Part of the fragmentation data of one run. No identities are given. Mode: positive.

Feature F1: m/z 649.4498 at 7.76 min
| m/z | rel. int. |
|---|---|
| 649.4498 | 100 |
| 307.1553 | 2 |
| 362.2653 | 2 |
| 209.0822 | 2 |
| 647.4227 | 2 |
| 309.1388 | 2 |
| 307.1150 | 1 |
| 179.1088 | 1 |
| 311.1504 | 1 |
| 324.1560 | 1 |

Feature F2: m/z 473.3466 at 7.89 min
| m/z | rel. int. |
|---|---|
| 473.3443 | 100 |
| 239.0490 | 25 |
| 222.0226 | 20 |
| 178.0308 | 15 |
| 195.0590 | 13 |
| 433.2903 | 7 |
| 434.2782 | 6 |
| 192.0121 | 5 |
| 144.0824 | 4 |

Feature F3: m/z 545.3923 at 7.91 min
| m/z | rel. int. |
|---|---|
| 545.3929 | 100 |
| 263.1746 | 11 |
| 309.1804 | 9 |
| 345.2906 | 5 |
| 264.1566 | 3 |
| 391.2957 | 2 |
| 264.1776 | 2 |
| 279.1137 | 2 |
| 195.1034 | 2 |
| 392.2901 | 2 |

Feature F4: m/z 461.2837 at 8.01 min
| m/z | rel. int. |
|---|---|
| 208.0425 | 100 |
| 225.0691 | 41 |
| 149.0053 | 16 |
| 209.0452 | 10 |
| 166.0316 | 8 |
| 226.0723 | 6 |
| 210.0399 | 5 |
| 461.2845 | 3 |

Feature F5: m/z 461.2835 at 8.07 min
| m/z | rel. int. |
|---|---|
| 208.0427 | 100 |
| 225.0693 | 71 |
| 209.0456 | 13 |
| 226.0724 | 9 |
| 149.0051 | 9 |
| 166.0317 | 6 |
| 180.0474 | 5 |
| 210.0387 | 4 |
| 227.0674 | 3 |

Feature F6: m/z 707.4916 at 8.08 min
| m/z | rel. int. |
|---|---|
| 707.4910 | 100 |
| 352.2847 | 19 |
| 353.2898 | 19 |
| 116.0697 | 16 |
| 357.1511 | 3 |
| 354.2925 | 3 |
| 123.0433 | 2 |
| 353.1540 | 2 |
| 704.5228 | 2 |
| 123.0796 | 2 |

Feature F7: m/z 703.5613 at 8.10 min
| m/z | rel. int. |
|---|---|
| 352.2845 | 100 |
| 116.0701 | 55 |
| 353.2878 | 24 |
| 354.2899 | 3 |
| 117.0732 | 3 |
| 306.2797 | 3 |

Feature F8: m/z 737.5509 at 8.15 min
| m/z | rel. int. |
|---|---|
| 352.2855 | 100 |
| 116.0703 | 68 |
| 353.2884 | 24 |
| 150.0583 | 16 |
| 386.2730 | 4 |
| 117.0734 | 3 |
| 306.2803 | 3 |
| 104.0527 | 3 |

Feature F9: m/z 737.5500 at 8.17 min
| m/z | rel. int. |
|---|---|
| 352.2852 | 100 |
| 116.0700 | 75 |
| 390.2413 | 30 |
| 353.2876 | 24 |
| 150.0580 | 18 |
| 385.1823 | 6 |
| 391.2436 | 5 |
| 387.2996 | 5 |
| 383.1758 | 4 |
| 117.0721 | 4 |

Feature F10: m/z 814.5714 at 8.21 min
| m/z | rel. int. |
|---|---|
| 463.2934 | 100 |
| 464.2970 | 26 |
| 374.3063 | 13 |
| 376.2829 | 8 |
| 205.0966 | 7 |
| 188.0706 | 6 |
| 441.3130 | 3 |

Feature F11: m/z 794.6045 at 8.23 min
| m/z | rel. int. |
|---|---|
| 205.0974 | 100 |
| 188.0707 | 91 |
| 159.0918 | 38 |
| 441.3121 | 37 |
| 395.3064 | 15 |
| 206.1005 | 12 |
| 442.3156 | 11 |
| 189.0740 | 10 |
| 130.0649 | 5 |
| 396.3098 | 4 |

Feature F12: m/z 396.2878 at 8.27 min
| m/z | rel. int. |
|---|---|
| 396.2867 | 100 |
| 144.0778 | 6 |
| 121.0647 | 5 |
| 281.1407 | 4 |
| 267.1196 | 4 |
| 123.0826 | 4 |

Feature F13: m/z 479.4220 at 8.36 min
| m/z | rel. int. |
|---|---|
| 226.1808 | 100 |
| 308.2968 | 73 |
| 243.2068 | 69 |
| 325.3208 | 41 |
| 244.2103 | 20 |
| 309.2992 | 15 |
| 225.1961 | 13 |
| 479.4214 | 13 |
| 326.3244 | 12 |
| 109.1004 | 10 |

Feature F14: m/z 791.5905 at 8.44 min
| m/z | rel. int. |
|---|---|
| 424.2824 | 100 |
| 390.2980 | 86 |
| 425.2856 | 27 |
| 391.3013 | 20 |
| 308.2584 | 7 |
| 148.0752 | 4 |
| 401.3155 | 4 |
| 188.0675 | 3 |
| 426.2881 | 3 |

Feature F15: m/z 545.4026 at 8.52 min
| m/z | rel. int. |
|---|---|
| 545.4020 | 100 |
| 427.2963 | 9 |
| 174.0542 | 7 |
| 291.1122 | 2 |
| 308.1373 | 2 |
| 428.3039 | 2 |
| 292.1172 | 1 |
| 193.0962 | 1 |
| 173.0698 | 1 |
| 191.0799 | 1 |

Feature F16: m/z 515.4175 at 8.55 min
| m/z | rel. int. |
|---|---|
| 515.4179 | 100 |
| 123.0428 | 3 |
| 255.1183 | 2 |
| 121.0644 | 2 |
| 137.0581 | 2 |
| 181.0818 | 2 |
| 237.1078 | 2 |
| 251.0891 | 2 |
| 195.1013 | 1 |
| 309.1317 | 1 |

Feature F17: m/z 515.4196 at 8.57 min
| m/z | rel. int. |
|---|---|
| 515.4189 | 100 |
| 263.0294 | 7 |
| 123.0415 | 5 |
| 130.0664 | 4 |
| 179.0670 | 4 |
| 193.0851 | 4 |
| 251.1275 | 4 |
| 181.0837 | 4 |
| 209.0782 | 4 |
| 109.0697 | 4 |

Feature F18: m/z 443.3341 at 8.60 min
| m/z | rel. int. |
|---|---|
| 443.3347 | 100 |
| 188.0711 | 21 |
| 159.0880 | 8 |
| 146.0623 | 7 |
| 189.0743 | 6 |
| 123.0442 | 5 |
| 181.0801 | 5 |
| 197.0763 | 5 |
| 83.0872 | 4 |
| 205.0976 | 4 |

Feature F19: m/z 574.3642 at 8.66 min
| m/z | rel. int. |
|---|---|
| 289.0970 | 100 |
| 321.1227 | 81 |
| 306.0978 | 53 |
| 542.3351 | 37 |
| 457.3063 | 34 |
| 206.0795 | 30 |
| 290.1005 | 22 |
| 204.0666 | 18 |
| 130.0660 | 16 |
| 425.2841 | 15 |

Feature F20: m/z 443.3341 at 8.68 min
| m/z | rel. int. |
|---|---|
| 443.3355 | 100 |
| 188.0701 | 18 |
| 159.0908 | 12 |
| 137.0573 | 8 |
| 146.0640 | 8 |
| 121.1066 | 4 |
| 183.0628 | 4 |
| 223.0967 | 4 |
| 189.0707 | 4 |
| 255.1202 | 4 |

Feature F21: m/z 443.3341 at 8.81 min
| m/z | rel. int. |
|---|---|
| 443.3350 | 100 |
| 188.0709 | 19 |
| 123.0404 | 7 |
| 146.0590 | 7 |
| 189.0741 | 6 |
| 137.0596 | 5 |
| 205.0981 | 5 |
| 121.0602 | 4 |
| 163.0686 | 4 |
| 235.1272 | 4 |

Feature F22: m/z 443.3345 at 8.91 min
| m/z | rel. int. |
|---|---|
| 443.3336 | 100 |
| 188.0709 | 15 |
| 159.0921 | 10 |
| 123.0400 | 8 |
| 123.0825 | 6 |
| 137.0579 | 4 |
| 146.0574 | 4 |
| 181.0817 | 3 |
| 193.0844 | 3 |
| 153.0513 | 3 |

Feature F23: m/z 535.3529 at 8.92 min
| m/z | rel. int. |
|---|---|
| 282.1129 | 100 |
| 283.1159 | 21 |
| 532.3886 | 13 |
| 299.1383 | 13 |
| 254.1186 | 9 |
| 223.0641 | 7 |
| 533.3924 | 6 |
| 285.0085 | 6 |
| 355.0712 | 5 |
| 299.0623 | 5 |

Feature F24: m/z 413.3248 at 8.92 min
| m/z | rel. int. |
|---|---|
| 413.3247 | 100 |
| 209.0762 | 11 |
| 223.0920 | 5 |
| 411.2045 | 5 |

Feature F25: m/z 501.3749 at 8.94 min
| m/z | rel. int. |
|---|---|
| 501.3765 | 100 |
| 123.0427 | 10 |
| 137.0576 | 10 |
| 195.0948 | 9 |
| 255.1164 | 5 |
| 123.0784 | 5 |
| 237.1135 | 5 |
| 181.0833 | 5 |
| 121.0634 | 3 |

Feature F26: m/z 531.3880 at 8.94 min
| m/z | rel. int. |
|---|---|
| 531.3873 | 100 |
| 529.3762 | 10 |
| 123.0393 | 9 |
| 282.1109 | 6 |
| 181.0882 | 5 |
| 305.2457 | 3 |
| 473.3644 | 3 |
| 311.1433 | 3 |
| 223.0916 | 3 |
| 193.0868 | 2 |

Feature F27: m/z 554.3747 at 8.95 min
| m/z | rel. int. |
|---|---|
| 144.0801 | 100 |
| 318.1597 | 34 |
| 130.0636 | 29 |
| 187.0857 | 17 |
| 123.0408 | 16 |
| 173.1059 | 13 |
| 409.3234 | 10 |
| 145.0822 | 9 |
| 193.0829 | 9 |
| 319.1658 | 9 |

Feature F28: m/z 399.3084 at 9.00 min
| m/z | rel. int. |
|---|---|
| 144.0804 | 100 |
| 399.3092 | 55 |
| 145.0842 | 13 |
| 209.0782 | 5 |
| 380.2929 | 5 |
| 197.0788 | 4 |
| 203.1393 | 3 |

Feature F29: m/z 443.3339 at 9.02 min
| m/z | rel. int. |
|---|---|
| 443.3343 | 100 |
| 188.0711 | 14 |
| 441.3184 | 6 |
| 123.0413 | 6 |
| 237.1489 | 5 |
| 159.0888 | 4 |
| 181.0849 | 4 |
| 197.0781 | 4 |
| 183.0579 | 3 |
| 255.1202 | 3 |

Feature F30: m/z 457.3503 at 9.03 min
| m/z | rel. int. |
|---|---|
| 457.3495 | 100 |
| 123.0412 | 11 |
| 137.0605 | 9 |
| 209.0786 | 7 |
| 97.0632 | 6 |
| 195.1006 | 6 |
| 197.0774 | 6 |
| 267.1259 | 5 |
| 181.0848 | 5 |
| 268.1261 | 5 |

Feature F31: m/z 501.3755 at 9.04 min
| m/z | rel. int. |
|---|---|
| 501.3772 | 100 |
| 123.0406 | 9 |
| 121.0649 | 8 |
| 248.1315 | 7 |
| 311.1447 | 5 |
| 138.0642 | 5 |
| 223.0965 | 5 |
| 181.0848 | 4 |
| 267.1202 | 4 |
| 499.3743 | 4 |

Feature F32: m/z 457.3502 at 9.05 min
| m/z | rel. int. |
|---|---|
| 457.3518 | 100 |
| 123.0419 | 13 |
| 209.0788 | 11 |
| 197.0801 | 9 |
| 137.0560 | 4 |
| 193.0808 | 4 |
| 255.1230 | 4 |
| 179.0656 | 4 |
| 149.1398 | 3 |
| 455.2301 | 3 |

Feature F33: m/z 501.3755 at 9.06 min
| m/z | rel. int. |
|---|---|
| 501.3789 | 100 |
| 123.0410 | 8 |
| 499.3680 | 6 |
| 237.1102 | 5 |
| 181.0823 | 4 |
| 443.3323 | 4 |
| 177.0891 | 4 |
| 253.1101 | 4 |
| 445.3259 | 4 |
| 295.1496 | 3 |

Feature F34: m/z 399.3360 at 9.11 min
| m/z | rel. int. |
|---|---|
| 144.0800 | 100 |
| 145.0859 | 19 |
| 120.0818 | 9 |
| 123.0387 | 6 |
| 267.1184 | 4 |
| 209.0777 | 4 |
| 397.2953 | 4 |
| 211.0959 | 4 |
| 223.0949 | 4 |
| 109.1002 | 4 |

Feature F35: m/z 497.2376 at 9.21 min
| m/z | rel. int. |
|---|---|
| 123.0406 | 100 |
| 251.1268 | 63 |
| 181.0824 | 56 |
| 163.0717 | 55 |
| 209.0770 | 52 |
| 121.0627 | 51 |
| 323.1433 | 51 |
| 267.1205 | 50 |
| 309.1328 | 48 |
| 179.1056 | 44 |

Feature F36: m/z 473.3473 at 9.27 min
| m/z | rel. int. |
|---|---|
| 473.3445 | 100 |
| 220.1105 | 21 |
| 193.0823 | 8 |
| 267.1219 | 7 |
| 123.0428 | 7 |
| 209.0789 | 7 |
| 221.1111 | 7 |
| 197.0759 | 6 |
| 471.3357 | 6 |
| 471.3716 | 5 |

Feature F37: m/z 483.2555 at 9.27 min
| m/z | rel. int. |
|---|---|
| 481.2465 | 100 |
| 123.0414 | 91 |
| 237.1123 | 67 |
| 137.0589 | 66 |
| 181.0824 | 59 |
| 221.1192 | 55 |
| 179.0690 | 52 |
| 195.0986 | 49 |
| 121.0636 | 45 |
| 253.1078 | 42 |

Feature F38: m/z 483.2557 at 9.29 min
| m/z | rel. int. |
|---|---|
| 237.1089 | 100 |
| 223.0952 | 85 |
| 481.2695 | 77 |
| 181.0860 | 72 |
| 295.1539 | 68 |
| 481.2360 | 62 |
| 239.0876 | 61 |
| 123.0411 | 60 |
| 209.0730 | 58 |
| 188.0705 | 57 |

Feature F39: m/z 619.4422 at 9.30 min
| m/z | rel. int. |
|---|---|
| 619.4413 | 100 |
| 540.0074 | 45 |
| 294.2834 | 25 |
| 477.9922 | 18 |
| 558.0142 | 14 |
| 617.4640 | 14 |
| 295.2825 | 11 |
| 415.9770 | 9 |
| 393.9753 | 9 |
| 413.9753 | 8 |

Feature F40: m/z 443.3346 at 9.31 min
| m/z | rel. int. |
|---|---|
| 443.3347 | 100 |
| 188.0707 | 10 |
| 123.0410 | 9 |
| 159.0918 | 7 |
| 137.0549 | 6 |
| 255.1198 | 4 |
| 146.0598 | 4 |
| 197.0794 | 3 |
| 123.0791 | 3 |
| 165.0509 | 3 |

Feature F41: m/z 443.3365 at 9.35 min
| m/z | rel. int. |
|---|---|
| 443.3350 | 100 |
| 188.0722 | 14 |
| 123.0426 | 6 |
| 237.1133 | 4 |
| 189.0742 | 4 |
| 123.0814 | 4 |
| 159.0903 | 4 |
| 177.0894 | 3 |
| 209.0799 | 3 |
| 163.0708 | 2 |

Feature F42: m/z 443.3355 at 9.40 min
| m/z | rel. int. |
|---|---|
| 443.3351 | 100 |
| 123.0407 | 11 |
| 188.0713 | 8 |
| 181.0821 | 6 |
| 237.1099 | 5 |
| 159.0912 | 4 |
| 123.0792 | 4 |
| 109.1028 | 4 |
| 235.1308 | 3 |
| 97.0635 | 3 |

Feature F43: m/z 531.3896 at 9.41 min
| m/z | rel. int. |
|---|---|
| 531.3893 | 100 |
| 529.4155 | 5 |
| 237.1073 | 3 |
| 473.3937 | 3 |
| 211.0952 | 3 |
| 137.0581 | 3 |
| 529.3393 | 2 |
| 209.0763 | 2 |
| 293.1349 | 2 |
| 181.0813 | 2 |

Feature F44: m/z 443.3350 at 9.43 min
| m/z | rel. int. |
|---|---|
| 443.3351 | 100 |
| 188.0710 | 10 |
| 197.0807 | 5 |
| 183.0643 | 4 |
| 255.1210 | 4 |
| 123.0391 | 4 |
| 237.1069 | 4 |
| 165.0525 | 4 |
| 163.0734 | 3 |
| 235.1298 | 3 |

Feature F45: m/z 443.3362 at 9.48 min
| m/z | rel. int. |
|---|---|
| 443.3352 | 100 |
| 188.0710 | 7 |
| 123.0414 | 6 |
| 255.1186 | 4 |
| 441.3336 | 3 |
| 121.0640 | 3 |
| 159.0927 | 3 |
| 251.1337 | 3 |
| 189.0726 | 3 |
| 177.0878 | 3 |

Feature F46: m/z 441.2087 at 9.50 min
| m/z | rel. int. |
|---|---|
| 188.0709 | 100 |
| 123.0404 | 74 |
| 137.0571 | 48 |
| 179.0680 | 39 |
| 209.0790 | 38 |
| 197.0794 | 33 |
| 441.2128 | 32 |
| 177.0884 | 30 |
| 195.0962 | 27 |
| 221.1134 | 27 |

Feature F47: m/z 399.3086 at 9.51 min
| m/z | rel. int. |
|---|---|
| 399.3092 | 100 |
| 144.0803 | 38 |
| 145.0824 | 10 |
| 120.0796 | 8 |
| 123.0409 | 7 |
| 209.0796 | 6 |
| 267.1241 | 5 |
| 397.2125 | 5 |
| 237.1089 | 4 |
| 166.0868 | 4 |

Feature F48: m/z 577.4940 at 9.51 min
| m/z | rel. int. |
|---|---|
| 575.4131 | 100 |
| 355.2978 | 16 |
| 115.0856 | 7 |
| 209.0784 | 5 |
| 116.0691 | 4 |
| 193.0863 | 4 |
| 577.4973 | 4 |
| 271.1152 | 4 |
| 179.0675 | 3 |
| 574.4302 | 3 |

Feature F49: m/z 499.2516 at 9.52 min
| m/z | rel. int. |
|---|---|
| 123.0413 | 100 |
| 237.1098 | 75 |
| 209.0741 | 68 |
| 181.0812 | 67 |
| 163.0715 | 55 |
| 177.0887 | 48 |
| 193.0845 | 48 |
| 497.2403 | 47 |
| 295.1465 | 42 |
| 253.1022 | 41 |

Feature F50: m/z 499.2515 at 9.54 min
| m/z | rel. int. |
|---|---|
| 123.0411 | 100 |
| 188.0729 | 54 |
| 181.0837 | 48 |
| 209.0770 | 47 |
| 497.2719 | 41 |
| 237.1104 | 38 |
| 205.0945 | 37 |
| 197.0786 | 31 |
| 137.0561 | 28 |
| 121.0621 | 28 |

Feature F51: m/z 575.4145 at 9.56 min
| m/z | rel. int. |
|---|---|
| 575.4138 | 100 |
| 181.0831 | 5 |
| 573.4176 | 5 |
| 355.2931 | 5 |
| 115.0861 | 4 |
| 123.0420 | 4 |
| 137.0560 | 3 |
| 197.0790 | 3 |
| 207.0987 | 3 |
| 251.1252 | 3 |

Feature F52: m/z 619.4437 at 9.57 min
| m/z | rel. int. |
|---|---|
| 619.4423 | 100 |
| 540.0038 | 34 |
| 294.2795 | 22 |
| 477.9914 | 15 |
| 123.0408 | 11 |
| 455.9881 | 8 |
| 617.4337 | 7 |
| 415.9709 | 7 |
| 193.0842 | 7 |
| 558.0144 | 6 |

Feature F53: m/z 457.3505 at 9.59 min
| m/z | rel. int. |
|---|---|
| 457.3508 | 100 |
| 137.0606 | 7 |
| 123.0410 | 6 |
| 255.1165 | 5 |
| 121.0621 | 5 |
| 455.3341 | 4 |
| 181.0817 | 4 |
| 179.0703 | 4 |
| 237.1098 | 4 |
| 165.0528 | 3 |

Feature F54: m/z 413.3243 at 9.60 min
| m/z | rel. int. |
|---|---|
| 413.3238 | 100 |
| 123.0409 | 13 |
| 209.0813 | 11 |
| 411.3389 | 8 |
| 86.0605 | 6 |
| 253.1016 | 6 |
| 325.1608 | 5 |
| 223.0863 | 5 |
| 267.1204 | 4 |
| 251.0851 | 4 |

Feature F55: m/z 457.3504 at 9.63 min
| m/z | rel. int. |
|---|---|
| 457.3488 | 100 |
| 123.0414 | 5 |
| 195.1012 | 5 |
| 165.0526 | 4 |
| 237.1149 | 4 |
| 267.1158 | 4 |
| 293.1334 | 4 |
| 197.0780 | 3 |
| 209.0806 | 3 |
| 177.0882 | 3 |

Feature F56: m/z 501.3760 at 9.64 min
| m/z | rel. int. |
|---|---|
| 501.3764 | 100 |
| 123.0409 | 8 |
| 137.0575 | 8 |
| 197.0805 | 6 |
| 181.0806 | 6 |
| 237.1098 | 5 |
| 255.1197 | 5 |
| 183.0627 | 4 |
| 195.0997 | 4 |
| 164.0813 | 3 |

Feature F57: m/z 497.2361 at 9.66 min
| m/z | rel. int. |
|---|---|
| 495.2997 | 100 |
| 181.0835 | 15 |
| 237.1101 | 13 |
| 123.0409 | 12 |
| 251.1241 | 11 |
| 137.0569 | 10 |
| 121.0616 | 9 |
| 253.1078 | 7 |
| 163.0736 | 7 |
| 197.0797 | 7 |

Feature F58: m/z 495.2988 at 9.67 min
| m/z | rel. int. |
|---|---|
| 495.2998 | 100 |
| 123.0408 | 13 |
| 237.1149 | 9 |
| 251.1261 | 8 |
| 121.0621 | 7 |
| 193.0831 | 6 |
| 137.0588 | 6 |
| 209.0782 | 6 |
| 251.0882 | 6 |
| 493.2465 | 5 |

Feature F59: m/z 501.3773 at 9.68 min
| m/z | rel. int. |
|---|---|
| 501.3776 | 100 |
| 237.1097 | 6 |
| 197.0784 | 4 |
| 123.0420 | 4 |
| 499.2543 | 4 |
| 181.0847 | 4 |
| 295.1483 | 3 |
| 309.1672 | 3 |
| 239.0901 | 3 |
| 193.0826 | 3 |

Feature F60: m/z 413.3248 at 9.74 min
| m/z | rel. int. |
|---|---|
| 413.3240 | 100 |
| 223.0959 | 13 |
| 123.0424 | 9 |
| 209.0804 | 9 |
| 193.0870 | 6 |
| 411.3257 | 5 |
| 121.0623 | 4 |
| 183.0596 | 4 |
| 283.1137 | 4 |
| 282.1468 | 4 |

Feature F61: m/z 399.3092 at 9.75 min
| m/z | rel. int. |
|---|---|
| 399.3088 | 100 |
| 144.0808 | 55 |
| 123.0416 | 12 |
| 209.0822 | 7 |
| 267.1190 | 6 |
| 145.0822 | 6 |
| 121.0628 | 5 |
| 181.0837 | 4 |
| 95.0860 | 4 |
| 397.1742 | 3 |

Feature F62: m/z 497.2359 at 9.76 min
| m/z | rel. int. |
|---|---|
| 237.1125 | 100 |
| 494.5677 | 89 |
| 137.0573 | 87 |
| 123.0405 | 79 |
| 181.0842 | 78 |
| 193.0853 | 77 |
| 267.1190 | 73 |
| 209.0803 | 71 |
| 195.0991 | 63 |
| 495.2479 | 60 |

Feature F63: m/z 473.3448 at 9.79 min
| m/z | rel. int. |
|---|---|
| 473.3456 | 100 |
| 471.3325 | 6 |
| 123.0405 | 4 |
| 251.1281 | 4 |
| 137.0573 | 3 |
| 209.0743 | 3 |
| 255.1234 | 3 |
| 193.0826 | 3 |
| 471.2882 | 2 |
| 223.0904 | 2 |

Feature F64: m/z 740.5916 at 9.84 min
| m/z | rel. int. |
|---|---|
| 740.5918 | 100 |
| 458.3727 | 6 |
| 737.4454 | 5 |
| 738.4476 | 2 |
| 459.3598 | 2 |
| 504.3773 | 2 |
| 181.0844 | 1 |
| 137.0579 | 1 |
| 505.3748 | 1 |
| 501.2372 | 1 |

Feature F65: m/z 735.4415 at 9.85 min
| m/z | rel. int. |
|---|---|
| 735.4417 | 100 |
| 499.2260 | 22 |
| 412.1954 | 16 |
| 346.2358 | 11 |
| 500.2287 | 5 |
| 413.2005 | 4 |
| 380.2228 | 3 |
| 501.2268 | 2 |
| 454.2068 | 2 |
| 334.2175 | 2 |

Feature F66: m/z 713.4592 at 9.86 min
| m/z | rel. int. |
|---|---|
| 477.2458 | 100 |
| 241.0313 | 89 |
| 122.0267 | 77 |
| 358.2411 | 66 |
| 356.2262 | 49 |
| 177.9987 | 34 |
| 306.2429 | 31 |
| 478.2491 | 26 |
| 153.9991 | 20 |
| 151.9831 | 19 |

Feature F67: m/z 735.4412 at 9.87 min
| m/z | rel. int. |
|---|---|
| 735.4415 | 100 |
| 499.2266 | 20 |
| 412.1951 | 16 |
| 346.2361 | 10 |
| 500.2288 | 5 |
| 413.1994 | 3 |
| 380.2227 | 3 |
| 501.2258 | 2 |
| 454.2070 | 2 |
| 334.2182 | 2 |

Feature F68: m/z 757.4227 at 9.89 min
| m/z | rel. int. |
|---|---|
| 757.4235 | 100 |
| 368.2171 | 63 |
| 434.1765 | 26 |
| 369.2204 | 19 |
| 402.2062 | 15 |
| 435.1808 | 8 |
| 209.0756 | 6 |
| 123.0393 | 5 |
| 521.2126 | 5 |
| 237.1119 | 5 |

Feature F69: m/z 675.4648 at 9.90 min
| m/z | rel. int. |
|---|---|
| 369.3108 | 100 |
| 115.0856 | 83 |
| 123.0419 | 70 |
| 673.5020 | 67 |
| 675.4557 | 60 |
| 237.1093 | 46 |
| 181.0850 | 31 |
| 370.3157 | 30 |
| 673.4438 | 28 |
| 329.1561 | 28 |

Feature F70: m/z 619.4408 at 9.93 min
| m/z | rel. int. |
|---|---|
| 619.4386 | 100 |
| 540.0048 | 13 |
| 477.9919 | 7 |
| 294.2780 | 6 |
| 617.4724 | 6 |
| 617.4293 | 6 |
| 393.9723 | 4 |
| 558.0118 | 4 |
| 475.9930 | 4 |
| 559.4659 | 4 |

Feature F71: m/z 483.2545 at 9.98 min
| m/z | rel. int. |
|---|---|
| 123.0414 | 100 |
| 237.1098 | 72 |
| 137.0562 | 67 |
| 295.1519 | 55 |
| 209.0785 | 47 |
| 181.0839 | 45 |
| 221.1156 | 42 |
| 195.0991 | 41 |
| 483.2589 | 41 |
| 251.1250 | 36 |

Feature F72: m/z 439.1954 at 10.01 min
| m/z | rel. int. |
|---|---|
| 123.0416 | 100 |
| 181.0825 | 69 |
| 195.0988 | 64 |
| 237.1127 | 63 |
| 193.0861 | 53 |
| 437.2279 | 52 |
| 223.0930 | 49 |
| 309.1281 | 48 |
| 137.0571 | 39 |
| 179.1058 | 38 |

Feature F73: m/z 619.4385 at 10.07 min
| m/z | rel. int. |
|---|---|
| 619.4380 | 100 |
| 540.0085 | 11 |
| 558.0202 | 6 |
| 294.2765 | 4 |
| 477.9884 | 4 |
| 475.9933 | 4 |
| 413.9741 | 4 |
| 295.2768 | 4 |
| 123.0405 | 3 |
| 181.0813 | 3 |

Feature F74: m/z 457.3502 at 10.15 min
| m/z | rel. int. |
|---|---|
| 457.3507 | 100 |
| 123.0423 | 11 |
| 209.0830 | 6 |
| 181.0856 | 6 |
| 179.0701 | 5 |
| 223.0943 | 5 |
| 197.0784 | 5 |
| 325.1631 | 4 |
| 255.1245 | 4 |
| 455.2225 | 4 |

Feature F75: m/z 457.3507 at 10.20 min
| m/z | rel. int. |
|---|---|
| 457.3499 | 100 |
| 123.0417 | 7 |
| 137.0567 | 6 |
| 209.0820 | 4 |
| 197.0781 | 4 |
| 179.0689 | 4 |
| 211.0973 | 3 |
| 454.3572 | 3 |
| 267.1203 | 3 |
| 207.0990 | 3 |

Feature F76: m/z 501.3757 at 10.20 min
| m/z | rel. int. |
|---|---|
| 501.3762 | 100 |
| 123.0413 | 7 |
| 237.1114 | 6 |
| 181.0829 | 4 |
| 295.1511 | 3 |
| 195.0981 | 3 |
| 209.0788 | 3 |
| 251.1243 | 3 |
| 255.1203 | 3 |
| 499.2596 | 3 |

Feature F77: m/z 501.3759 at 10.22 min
| m/z | rel. int. |
|---|---|
| 501.3751 | 100 |
| 123.0404 | 5 |
| 179.0696 | 4 |
| 181.0827 | 4 |
| 195.0975 | 3 |
| 209.0773 | 3 |
| 499.3492 | 3 |
| 499.2590 | 3 |
| 255.1223 | 2 |
| 253.1463 | 2 |

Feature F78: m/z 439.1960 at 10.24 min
| m/z | rel. int. |
|---|---|
| 123.0425 | 100 |
| 237.1102 | 82 |
| 193.0836 | 76 |
| 179.0680 | 60 |
| 177.0910 | 58 |
| 437.2417 | 58 |
| 163.0728 | 57 |
| 251.1206 | 50 |
| 223.0948 | 44 |
| 209.0770 | 41 |

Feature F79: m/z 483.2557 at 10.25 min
| m/z | rel. int. |
|---|---|
| 123.0426 | 100 |
| 237.1098 | 80 |
| 181.0827 | 70 |
| 481.2676 | 55 |
| 295.1541 | 42 |
| 235.1314 | 38 |
| 121.0617 | 35 |
| 193.0843 | 34 |
| 179.0696 | 29 |
| 209.0788 | 29 |

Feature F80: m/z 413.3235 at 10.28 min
| m/z | rel. int. |
|---|---|
| 413.3244 | 100 |
| 209.0757 | 9 |
| 223.0938 | 9 |
| 123.0409 | 7 |
| 411.2002 | 7 |
| 197.0801 | 6 |
| 237.1107 | 6 |
| 281.1326 | 5 |
| 193.0825 | 5 |
| 95.0841 | 4 |

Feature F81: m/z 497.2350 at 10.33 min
| m/z | rel. int. |
|---|---|
| 181.0826 | 100 |
| 123.0430 | 85 |
| 237.1090 | 70 |
| 251.1263 | 62 |
| 193.0827 | 54 |
| 209.0789 | 53 |
| 495.2553 | 51 |
| 223.0919 | 42 |
| 137.0560 | 40 |
| 495.5737 | 38 |

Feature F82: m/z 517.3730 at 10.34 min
| m/z | rel. int. |
|---|---|
| 517.3724 | 100 |
| 515.4441 | 14 |
| 123.0424 | 5 |
| 195.1013 | 4 |
| 515.3450 | 3 |
| 515.3027 | 3 |
| 237.1086 | 2 |
| 255.1196 | 2 |
| 197.0783 | 2 |
| 265.1040 | 2 |

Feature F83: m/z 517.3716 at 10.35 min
| m/z | rel. int. |
|---|---|
| 517.3725 | 100 |
| 515.4460 | 17 |
| 515.3559 | 6 |
| 123.0417 | 5 |
| 137.0558 | 5 |
| 181.0834 | 4 |
| 255.1213 | 4 |
| 237.1044 | 4 |
| 209.0769 | 3 |
| 123.0798 | 3 |

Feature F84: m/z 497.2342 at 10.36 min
| m/z | rel. int. |
|---|---|
| 123.0407 | 100 |
| 181.0833 | 93 |
| 179.0678 | 49 |
| 177.0904 | 48 |
| 237.1112 | 45 |
| 209.0766 | 45 |
| 253.1033 | 44 |
| 193.0830 | 42 |
| 235.1288 | 42 |
| 163.0736 | 39 |

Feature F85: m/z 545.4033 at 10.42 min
| m/z | rel. int. |
|---|---|
| 545.4020 | 100 |
| 543.4373 | 5 |
| 197.0763 | 4 |
| 543.3896 | 4 |
| 237.1075 | 3 |
| 181.0819 | 3 |
| 195.0964 | 2 |
| 267.1195 | 2 |
| 211.0956 | 2 |
| 485.3516 | 2 |

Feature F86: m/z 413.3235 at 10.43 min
| m/z | rel. int. |
|---|---|
| 413.3239 | 100 |
| 209.0796 | 7 |
| 123.0412 | 5 |
| 195.1002 | 5 |
| 223.0955 | 3 |
| 181.0809 | 3 |
| 207.1035 | 3 |
| 221.1159 | 3 |
| 411.2380 | 3 |
| 283.1129 | 3 |

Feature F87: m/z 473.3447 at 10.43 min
| m/z | rel. int. |
|---|---|
| 473.3451 | 100 |
| 123.0418 | 6 |
| 249.1103 | 3 |
| 197.0754 | 3 |
| 223.0976 | 3 |
| 471.3313 | 2 |
| 193.0830 | 2 |
| 179.0745 | 2 |
| 211.0928 | 2 |
| 417.2586 | 2 |

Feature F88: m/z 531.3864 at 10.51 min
| m/z | rel. int. |
|---|---|
| 531.3868 | 100 |
| 529.4592 | 42 |
| 529.3709 | 3 |
| 123.0420 | 3 |
| 255.1206 | 2 |
| 181.0831 | 1 |
| 271.1184 | 1 |

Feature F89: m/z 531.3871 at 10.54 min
| m/z | rel. int. |
|---|---|
| 531.3873 | 100 |
| 529.4602 | 18 |
| 197.0805 | 2 |
| 529.3724 | 2 |
| 209.0804 | 2 |
| 123.0432 | 2 |
| 181.0847 | 1 |
| 529.3145 | 1 |
| 528.4465 | 1 |
| 267.1200 | 1 |

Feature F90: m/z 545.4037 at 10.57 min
| m/z | rel. int. |
|---|---|
| 545.4033 | 100 |
| 209.0738 | 3 |
| 123.0419 | 3 |
| 181.0830 | 3 |
| 223.0970 | 3 |
| 543.3965 | 3 |
| 543.4328 | 2 |
| 221.1163 | 2 |
| 211.0966 | 2 |
| 197.0808 | 2 |

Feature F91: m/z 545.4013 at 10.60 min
| m/z | rel. int. |
|---|---|
| 545.4031 | 100 |
| 123.0423 | 4 |
| 543.3896 | 4 |
| 195.0992 | 3 |
| 197.0752 | 2 |
| 543.4363 | 2 |
| 181.0831 | 2 |
| 209.0791 | 2 |
| 543.4734 | 2 |
| 251.0877 | 2 |

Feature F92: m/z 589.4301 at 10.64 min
| m/z | rel. int. |
|---|---|
| 589.4291 | 100 |
| 587.4983 | 14 |
| 123.0411 | 6 |
| 209.0781 | 3 |
| 181.0832 | 3 |
| 197.0784 | 3 |
| 587.4227 | 3 |
| 137.0569 | 2 |
| 587.3113 | 2 |
| 255.1207 | 2 |

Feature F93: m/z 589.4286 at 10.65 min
| m/z | rel. int. |
|---|---|
| 589.4281 | 100 |
| 587.5034 | 15 |
| 123.0412 | 8 |
| 197.0790 | 5 |
| 193.0872 | 4 |
| 587.3882 | 3 |
| 195.1010 | 3 |
| 137.0564 | 3 |
| 338.2781 | 3 |
| 269.1347 | 3 |

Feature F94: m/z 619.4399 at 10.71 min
| m/z | rel. int. |
|---|---|
| 619.4405 | 100 |
| 337.3232 | 14 |
| 325.3221 | 12 |
| 308.2966 | 9 |
| 381.3485 | 4 |
| 561.5449 | 4 |
| 84.0807 | 4 |
| 338.3260 | 3 |
| 128.1061 | 3 |
| 181.0846 | 3 |

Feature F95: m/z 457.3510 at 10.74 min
| m/z | rel. int. |
|---|---|
| 457.3499 | 100 |
| 123.0413 | 5 |
| 197.0809 | 3 |
| 181.0817 | 3 |
| 209.0783 | 3 |
| 455.2662 | 3 |
| 137.0580 | 3 |
| 325.1669 | 2 |
| 455.2243 | 2 |
| 237.1118 | 2 |

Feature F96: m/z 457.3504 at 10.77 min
| m/z | rel. int. |
|---|---|
| 457.3513 | 100 |
| 123.0417 | 5 |
| 209.0763 | 2 |
| 197.0771 | 2 |
| 237.1089 | 2 |
| 181.0821 | 2 |
| 455.2543 | 2 |
| 267.1204 | 2 |
| 183.0604 | 2 |
| 255.1205 | 2 |

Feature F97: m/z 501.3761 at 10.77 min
| m/z | rel. int. |
|---|---|
| 501.3766 | 100 |
| 123.0396 | 4 |
| 251.1222 | 3 |
| 197.0764 | 3 |
| 237.1112 | 3 |
| 255.1231 | 3 |
| 179.0675 | 2 |
| 181.0830 | 2 |
| 499.3599 | 2 |
| 209.0787 | 2 |

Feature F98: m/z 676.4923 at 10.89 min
| m/z | rel. int. |
|---|---|
| 676.4918 | 100 |
| 440.2760 | 14 |
| 394.2711 | 4 |
| 441.2827 | 4 |
| 395.2637 | 3 |
| 255.1235 | 1 |
| 181.0826 | 1 |
| 123.0414 | 1 |
| 613.5515 | 1 |
| 674.5743 | 1 |

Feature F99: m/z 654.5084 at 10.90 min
| m/z | rel. int. |
|---|---|
| 372.2905 | 100 |
| 418.2939 | 79 |
| 165.0545 | 49 |
| 136.0757 | 30 |
| 419.2971 | 24 |
| 123.0422 | 21 |
| 373.2915 | 19 |
| 237.1112 | 10 |
| 181.0819 | 10 |
| 137.0564 | 8 |

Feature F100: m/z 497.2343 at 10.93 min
| m/z | rel. int. |
|---|---|
| 123.0409 | 100 |
| 237.1114 | 75 |
| 144.0807 | 63 |
| 195.0997 | 59 |
| 193.0824 | 55 |
| 181.0823 | 54 |
| 137.0569 | 50 |
| 221.1152 | 48 |
| 309.1619 | 46 |
| 223.0913 | 40 |

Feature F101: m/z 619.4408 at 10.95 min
| m/z | rel. int. |
|---|---|
| 619.4402 | 100 |
| 181.0846 | 3 |
| 616.5474 | 3 |
| 329.1581 | 2 |
| 293.1396 | 2 |
| 617.4233 | 2 |
| 237.1108 | 2 |
| 540.0064 | 2 |
| 193.0812 | 2 |
| 195.1006 | 2 |

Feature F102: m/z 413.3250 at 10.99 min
| m/z | rel. int. |
|---|---|
| 413.3256 | 100 |
| 209.0795 | 6 |
| 123.0410 | 5 |
| 255.1203 | 4 |
| 179.0675 | 4 |
| 163.0767 | 4 |
| 207.1017 | 3 |
| 223.0960 | 3 |
| 197.0769 | 3 |
| 137.0571 | 2 |

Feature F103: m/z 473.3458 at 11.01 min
| m/z | rel. int. |
|---|---|
| 473.3447 | 100 |
| 209.0765 | 4 |
| 471.3287 | 4 |
| 255.1189 | 3 |
| 197.0795 | 3 |
| 123.0419 | 3 |
| 223.0918 | 3 |
| 137.0575 | 2 |
| 181.0842 | 2 |
| 221.1129 | 2 |

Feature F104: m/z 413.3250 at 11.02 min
| m/z | rel. int. |
|---|---|
| 413.3228 | 100 |
| 123.0422 | 7 |
| 223.0940 | 6 |
| 209.0760 | 6 |
| 181.0815 | 4 |
| 283.1146 | 4 |
| 211.0918 | 3 |
| 197.0763 | 3 |
| 411.1984 | 3 |
| 255.1212 | 2 |

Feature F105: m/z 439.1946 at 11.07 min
| m/z | rel. int. |
|---|---|
| 123.0413 | 100 |
| 237.1118 | 72 |
| 209.0812 | 64 |
| 437.2282 | 46 |
| 249.1102 | 42 |
| 137.0567 | 37 |
| 251.1261 | 35 |
| 235.1322 | 32 |
| 181.0823 | 31 |
| 295.1540 | 29 |

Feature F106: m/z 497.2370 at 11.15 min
| m/z | rel. int. |
|---|---|
| 123.0418 | 100 |
| 181.0835 | 72 |
| 237.1095 | 66 |
| 137.0563 | 46 |
| 209.0784 | 41 |
| 195.0972 | 33 |
| 495.2408 | 32 |
| 235.1310 | 32 |
| 163.0717 | 31 |
| 223.0940 | 30 |

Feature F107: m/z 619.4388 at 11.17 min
| m/z | rel. int. |
|---|---|
| 619.4374 | 100 |
| 617.4320 | 4 |
| 123.0427 | 3 |
| 617.3380 | 2 |
| 197.0811 | 2 |
| 177.0874 | 2 |
| 251.1240 | 2 |
| 616.5277 | 1 |
| 540.0075 | 1 |
| 267.1198 | 1 |

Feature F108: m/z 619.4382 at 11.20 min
| m/z | rel. int. |
|---|---|
| 619.4370 | 100 |
| 123.0405 | 2 |
| 617.4022 | 2 |
| 617.4858 | 2 |
| 265.1055 | 2 |
| 197.0761 | 2 |
| 309.1667 | 1 |
| 329.1553 | 1 |
| 616.5419 | 1 |
| 369.1829 | 1 |

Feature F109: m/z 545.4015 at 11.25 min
| m/z | rel. int. |
|---|---|
| 545.4005 | 100 |
| 181.0857 | 3 |
| 209.0786 | 3 |
| 543.3979 | 3 |
| 123.0431 | 2 |
| 137.0574 | 2 |
| 221.1107 | 2 |
| 193.0892 | 2 |
| 311.1851 | 1 |
| 223.0931 | 1 |

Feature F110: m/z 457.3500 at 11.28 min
| m/z | rel. int. |
|---|---|
| 457.3506 | 100 |
| 123.0410 | 8 |
| 209.0798 | 4 |
| 181.0850 | 4 |
| 455.2303 | 3 |
| 137.0577 | 3 |
| 237.1080 | 3 |
| 197.0717 | 3 |
| 261.1278 | 2 |
| 253.1371 | 2 |

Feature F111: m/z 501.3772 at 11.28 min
| m/z | rel. int. |
|---|---|
| 501.3758 | 100 |
| 123.0405 | 6 |
| 237.1122 | 4 |
| 197.0782 | 4 |
| 181.0837 | 4 |
| 305.1593 | 2 |
| 251.1245 | 2 |
| 223.0928 | 2 |
| 311.1476 | 2 |
| 179.0701 | 2 |

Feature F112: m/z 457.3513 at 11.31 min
| m/z | rel. int. |
|---|---|
| 457.3511 | 100 |
| 123.0412 | 9 |
| 137.0587 | 4 |
| 209.0775 | 3 |
| 237.1087 | 3 |
| 267.1115 | 3 |
| 121.0612 | 3 |
| 255.1198 | 3 |
| 269.1335 | 3 |
| 193.0831 | 3 |

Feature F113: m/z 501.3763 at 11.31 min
| m/z | rel. int. |
|---|---|
| 501.3759 | 100 |
| 123.0413 | 6 |
| 181.0843 | 5 |
| 237.1101 | 5 |
| 197.0768 | 4 |
| 179.0697 | 3 |
| 295.1510 | 3 |
| 137.0582 | 3 |
| 251.1235 | 2 |
| 239.0842 | 2 |

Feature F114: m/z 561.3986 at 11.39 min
| m/z | rel. int. |
|---|---|
| 561.3976 | 100 |
| 559.3857 | 5 |
| 559.4349 | 4 |
| 123.0407 | 3 |
| 559.3211 | 3 |
| 325.3236 | 3 |
| 308.2930 | 2 |
| 211.0928 | 2 |
| 137.0557 | 2 |
| 181.0848 | 2 |

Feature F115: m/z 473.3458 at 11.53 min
| m/z | rel. int. |
|---|---|
| 473.3455 | 100 |
| 123.0420 | 5 |
| 471.3231 | 3 |
| 237.1116 | 3 |
| 181.0844 | 3 |
| 165.0506 | 2 |
| 255.1264 | 2 |
| 209.0791 | 2 |
| 193.0888 | 1 |
| 367.1694 | 1 |

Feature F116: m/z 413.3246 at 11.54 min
| m/z | rel. int. |
|---|---|
| 413.3241 | 100 |
| 209.0789 | 7 |
| 123.0398 | 5 |
| 223.0935 | 5 |
| 411.2003 | 3 |
| 197.0754 | 3 |
| 163.0704 | 2 |
| 343.2222 | 2 |
| 237.1086 | 2 |
| 179.1048 | 2 |

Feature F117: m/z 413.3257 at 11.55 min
| m/z | rel. int. |
|---|---|
| 413.3250 | 100 |
| 209.0779 | 7 |
| 123.0416 | 5 |
| 223.0982 | 4 |
| 137.0576 | 4 |
| 179.0709 | 3 |
| 411.1990 | 3 |
| 197.0802 | 2 |
| 191.0705 | 2 |
| 211.0937 | 2 |

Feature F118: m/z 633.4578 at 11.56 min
| m/z | rel. int. |
|---|---|
| 633.4570 | 100 |
| 123.0400 | 6 |
| 181.0814 | 5 |
| 251.1273 | 4 |
| 313.1301 | 3 |
| 253.1021 | 3 |
| 137.0562 | 3 |
| 329.1599 | 3 |
| 197.0812 | 3 |
| 631.4482 | 3 |

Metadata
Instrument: maXis
Sample: material: synthetic N-acyl amide mixture from C16:1 fatty acid; run type: standard; method: LC-MS/MS positive mode, maXis Q-ToF
Data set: Synthetic mixtures of acyl amides
